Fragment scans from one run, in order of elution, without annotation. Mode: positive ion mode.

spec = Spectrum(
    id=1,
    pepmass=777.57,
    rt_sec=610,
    peaks=[
    (288.29, 75),
    (372.25, 80),
    (392.39, 75),
    (397.24, 75),
    (418.23, 86),
    (440.25, 72),
    (683.09, 80),
    (691.53, 77),
    (774.16, 102),
    (774.54, 86),
    (774.66, 97),
    (774.93, 127),
    (775.52, 99),
    (777.56, 1000)
]
)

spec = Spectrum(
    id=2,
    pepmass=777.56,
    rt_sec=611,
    peaks=[
    (313.28, 64),
    (495.31, 52),
    (497.32, 111),
    (498.33, 85),
    (499.33, 85),
    (521.32, 57),
    (605.49, 65),
    (616.41, 48),
    (668.64, 43),
    (670.95, 45),
    (774.21, 55),
    (774.66, 45),
    (775.85, 61),
    (777.57, 1000)
]
)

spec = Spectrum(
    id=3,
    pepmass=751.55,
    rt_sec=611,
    peaks=[
    (207.07, 147),
    (341.39, 163),
    (452.22, 153),
    (464.41, 158),
    (482.35, 221),
    (497.32, 205),
    (547.49, 168),
    (641.41, 163),
    (709.39, 279),
    (739.94, 226),
    (749.23, 205),
    (749.53, 247),
    (749.64, 142),
    (751.55, 1000)
]
)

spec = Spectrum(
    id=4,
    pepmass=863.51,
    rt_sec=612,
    peaks=[
    (583.27, 365),
    (585.26, 286),
    (606.25, 169),
    (607.25, 146),
    (722.20, 126),
    (740.01, 130),
    (777.55, 130),
    (859.59, 169),
    (860.54, 173),
    (861.50, 1000),
    (861.67, 229),
    (861.89, 199),
    (863.12, 123),
    (863.51, 462)
]
)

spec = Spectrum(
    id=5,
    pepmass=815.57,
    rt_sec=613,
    peaks=[
    (150.13, 409),
    (463.23, 134),
    (504.25, 185),
    (522.26, 161),
    (536.26, 496),
    (537.26, 1000),
    (538.26, 370),
    (539.27, 161),
    (792.51, 142),
    (803.92, 213),
    (811.78, 154),
    (812.47, 213),
    (813.72, 169),
    (815.57, 480)
]
)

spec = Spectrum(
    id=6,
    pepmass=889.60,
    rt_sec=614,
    peaks=[
    (531.26, 119),
    (537.27, 172),
    (549.26, 134),
    (563.25, 130),
    (564.25, 300),
    (565.25, 125),
    (591.28, 279),
    (609.29, 189),
    (610.29, 147),
    (611.30, 407),
    (612.31, 213),
    (885.74, 177),
    (887.59, 196),
    (889.61, 1000)
]
)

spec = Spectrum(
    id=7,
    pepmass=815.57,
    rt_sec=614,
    peaks=[
    (57.61, 101),
    (150.13, 289),
    (407.38, 117),
    (475.23, 104),
    (477.23, 128),
    (536.25, 480),
    (537.26, 1000),
    (538.25, 356),
    (539.26, 181),
    (695.52, 101),
    (811.59, 114),
    (811.75, 158),
    (813.72, 242),
    (815.57, 513)
]
)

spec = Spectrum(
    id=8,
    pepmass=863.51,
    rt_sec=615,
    peaks=[
    (150.13, 139),
    (177.08, 131),
    (217.10, 131),
    (329.02, 161),
    (524.35, 165),
    (553.23, 139),
    (583.26, 243),
    (584.26, 172),
    (626.93, 135),
    (845.87, 187),
    (860.66, 198),
    (861.50, 1000),
    (863.51, 794),
    (863.84, 236)
]
)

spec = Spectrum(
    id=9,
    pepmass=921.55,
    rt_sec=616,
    peaks=[
    (555.20, 109),
    (593.21, 225),
    (625.23, 1000),
    (626.24, 332),
    (627.23, 453),
    (641.28, 261),
    (642.26, 109),
    (643.25, 393),
    (644.24, 245),
    (645.24, 228),
    (903.53, 216),
    (904.54, 141),
    (905.54, 134),
    (921.68, 350)
]
)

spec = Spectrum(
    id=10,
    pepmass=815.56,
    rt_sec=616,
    peaks=[
    (150.13, 275),
    (151.13, 130),
    (404.32, 104),
    (438.23, 96),
    (463.22, 159),
    (536.25, 491),
    (537.26, 1000),
    (538.26, 260),
    (540.29, 113),
    (811.57, 142),
    (811.71, 130),
    (813.62, 164),
    (815.57, 475),
    (815.83, 142)
]
)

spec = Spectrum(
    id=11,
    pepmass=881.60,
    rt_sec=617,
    peaks=[
    (470.25, 154),
    (540.41, 162),
    (581.25, 377),
    (583.25, 167),
    (599.25, 562),
    (600.26, 259),
    (601.23, 355),
    (835.23, 154),
    (861.91, 189),
    (877.65, 991),
    (878.65, 1000),
    (879.53, 285),
    (879.66, 351),
    (881.60, 614)
]
)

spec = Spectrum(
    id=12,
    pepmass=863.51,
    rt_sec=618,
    peaks=[
    (349.17, 167),
    (578.24, 153),
    (583.26, 407),
    (584.25, 153),
    (587.25, 177),
    (606.27, 158),
    (708.70, 153),
    (725.51, 153),
    (859.61, 187),
    (859.86, 215),
    (859.92, 163),
    (860.59, 297),
    (861.49, 1000),
    (863.50, 995)
]
)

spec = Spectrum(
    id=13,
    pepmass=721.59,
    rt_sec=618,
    peaks=[
    (323.29, 166),
    (371.24, 153),
    (397.30, 417),
    (437.31, 178),
    (442.30, 190),
    (467.38, 153),
    (615.48, 178),
    (653.43, 245),
    (684.44, 203),
    (685.45, 166),
    (698.44, 227),
    (717.55, 209),
    (719.48, 166),
    (721.59, 1000)
]
)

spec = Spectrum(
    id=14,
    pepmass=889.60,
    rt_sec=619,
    peaks=[
    (501.24, 117),
    (537.26, 134),
    (545.23, 107),
    (563.24, 151),
    (564.25, 206),
    (578.27, 119),
    (579.28, 106),
    (591.26, 103),
    (609.28, 121),
    (610.29, 151),
    (611.30, 294),
    (612.30, 161),
    (887.59, 104),
    (889.60, 1000)
]
)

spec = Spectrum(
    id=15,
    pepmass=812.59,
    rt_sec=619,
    peaks=[
    (150.13, 987),
    (151.14, 214),
    (449.26, 104),
    (463.22, 269),
    (475.23, 165),
    (476.25, 120),
    (519.24, 175),
    (535.25, 133),
    (536.25, 541),
    (537.26, 1000),
    (538.26, 269),
    (809.74, 136),
    (810.29, 110),
    (810.77, 110)
]
)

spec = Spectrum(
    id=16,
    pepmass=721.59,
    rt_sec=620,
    peaks=[
    (177.06, 174),
    (253.14, 157),
    (397.29, 477),
    (398.28, 477),
    (439.21, 145),
    (455.30, 145),
    (495.27, 209),
    (648.58, 285),
    (685.45, 1000),
    (686.45, 331),
    (717.62, 198),
    (718.71, 163),
    (721.44, 273),
    (721.59, 843)
]
)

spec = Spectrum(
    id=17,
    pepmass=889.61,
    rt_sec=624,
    peaks=[
    (501.24, 137),
    (536.26, 111),
    (537.27, 184),
    (563.25, 239),
    (564.25, 203),
    (565.25, 144),
    (578.27, 122),
    (579.27, 218),
    (591.27, 146),
    (610.29, 224),
    (611.30, 341),
    (612.30, 105),
    (887.59, 118),
    (889.60, 1000)
]
)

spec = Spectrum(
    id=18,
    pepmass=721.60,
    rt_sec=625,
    peaks=[
    (47.10, 156),
    (347.31, 265),
    (362.38, 113),
    (397.28, 539),
    (398.29, 156),
    (455.21, 126),
    (465.33, 126),
    (519.29, 143),
    (562.41, 148),
    (676.92, 135),
    (685.46, 565),
    (686.45, 130),
    (721.46, 139),
    (721.59, 1000)
]
)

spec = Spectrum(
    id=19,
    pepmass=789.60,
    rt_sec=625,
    peaks=[
    (197.12, 79),
    (243.15, 89),
    (315.18, 89),
    (319.30, 99),
    (448.19, 96),
    (532.86, 106),
    (615.53, 92),
    (673.59, 99),
    (773.61, 96),
    (786.04, 96),
    (786.28, 149),
    (786.59, 119),
    (787.30, 99),
    (789.61, 1000)
]
)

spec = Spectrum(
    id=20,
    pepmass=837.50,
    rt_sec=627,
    peaks=[
    (270.99, 202),
    (288.09, 95),
    (330.04, 92),
    (523.25, 115),
    (560.26, 161),
    (581.25, 219),
    (582.25, 184),
    (583.27, 184),
    (746.79, 118),
    (755.87, 101),
    (833.64, 239),
    (835.55, 104),
    (837.51, 1000),
    (837.80, 121)
]
)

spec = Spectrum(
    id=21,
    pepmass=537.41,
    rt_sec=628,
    peaks=[
    (302.17, 26),
    (305.18, 21),
    (353.02, 21),
    (363.87, 24),
    (369.20, 43),
    (430.66, 21),
    (468.32, 26),
    (491.26, 27),
    (500.30, 23),
    (513.69, 30),
    (533.50, 27),
    (535.39, 19),
    (537.41, 1000),
    (537.63, 51)
]
)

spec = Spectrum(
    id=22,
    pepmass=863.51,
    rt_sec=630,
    peaks=[
    (98.22, 137),
    (242.26, 133),
    (523.25, 270),
    (583.27, 573),
    (584.26, 183),
    (587.28, 145),
    (607.27, 324),
    (608.29, 178),
    (609.46, 208),
    (782.82, 141),
    (860.75, 149),
    (861.50, 457),
    (861.83, 158),
    (863.51, 1000)
]
)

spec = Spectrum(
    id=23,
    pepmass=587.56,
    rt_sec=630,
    peaks=[
    (242.26, 109),
    (267.12, 101),
    (280.24, 146),
    (290.18, 109),
    (317.21, 130),
    (446.29, 105),
    (541.50, 101),
    (543.44, 97),
    (569.31, 97),
    (583.36, 121),
    (585.46, 142),
    (587.45, 182),
    (587.56, 1000),
    (587.93, 105)
]
)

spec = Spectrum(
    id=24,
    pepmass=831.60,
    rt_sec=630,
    peaks=[
    (164.15, 131),
    (552.28, 371),
    (553.30, 633),
    (554.30, 588),
    (555.38, 217),
    (618.41, 149),
    (656.41, 136),
    (755.65, 190),
    (812.56, 140),
    (821.60, 186),
    (827.79, 158),
    (828.73, 177),
    (829.58, 136),
    (831.60, 1000)
]
)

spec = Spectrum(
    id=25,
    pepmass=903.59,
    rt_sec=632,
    peaks=[
    (503.25, 539),
    (512.26, 256),
    (531.27, 400),
    (532.25, 297),
    (538.28, 400),
    (559.25, 328),
    (565.26, 374),
    (590.27, 369),
    (591.27, 754),
    (592.28, 826),
    (625.28, 641),
    (626.28, 272),
    (837.49, 508),
    (903.58, 1000)
]
)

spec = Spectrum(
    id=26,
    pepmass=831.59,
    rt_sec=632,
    peaks=[
    (164.15, 650),
    (173.08, 229),
    (552.28, 395),
    (553.29, 1000),
    (554.30, 318),
    (555.28, 178),
    (647.19, 191),
    (685.56, 198),
    (742.18, 217),
    (744.40, 185),
    (827.72, 325),
    (829.55, 293),
    (830.05, 185),
    (831.60, 592)
]
)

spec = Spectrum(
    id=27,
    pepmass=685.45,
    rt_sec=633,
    peaks=[
    (684.55, 6),
    (685.45, 1000)
]
)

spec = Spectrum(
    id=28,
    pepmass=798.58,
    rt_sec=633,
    peaks=[
    (127.84, 137),
    (136.11, 1000),
    (137.12, 279),
    (195.00, 274),
    (241.09, 128),
    (399.18, 128),
    (417.77, 196),
    (524.22, 215),
    (686.48, 178),
    (687.47, 160),
    (767.20, 151),
    (795.52, 137),
    (796.66, 132),
    (798.26, 128)
]
)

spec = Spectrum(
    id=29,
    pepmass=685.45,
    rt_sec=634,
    peaks=[
    (684.50, 6),
    (685.45, 1000),
    (685.84, 6)
]
)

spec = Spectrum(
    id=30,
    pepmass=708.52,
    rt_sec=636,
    peaks=[
    (383.15, 421),
    (439.21, 396),
    (495.27, 1000),
    (497.28, 264),
    (521.43, 178),
    (551.34, 665),
    (552.35, 193),
    (607.41, 792),
    (608.41, 294),
    (663.47, 213),
    (664.46, 365),
    (674.64, 167),
    (706.53, 203),
    (708.43, 223)
]
)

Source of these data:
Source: Cyanobacteria
MS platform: microTOF LC
Preparation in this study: Crude extracts and 75% and 100% MeOH fractions after C8 chromatography; analysed by LC-MS on a microTOF LC instrument.
Method: microTOF LC
Material: culture extract
Setting: freshwater
Project: Freshwater Cyanobacteria Crudes and Fractions University of Hawaii at Manoa
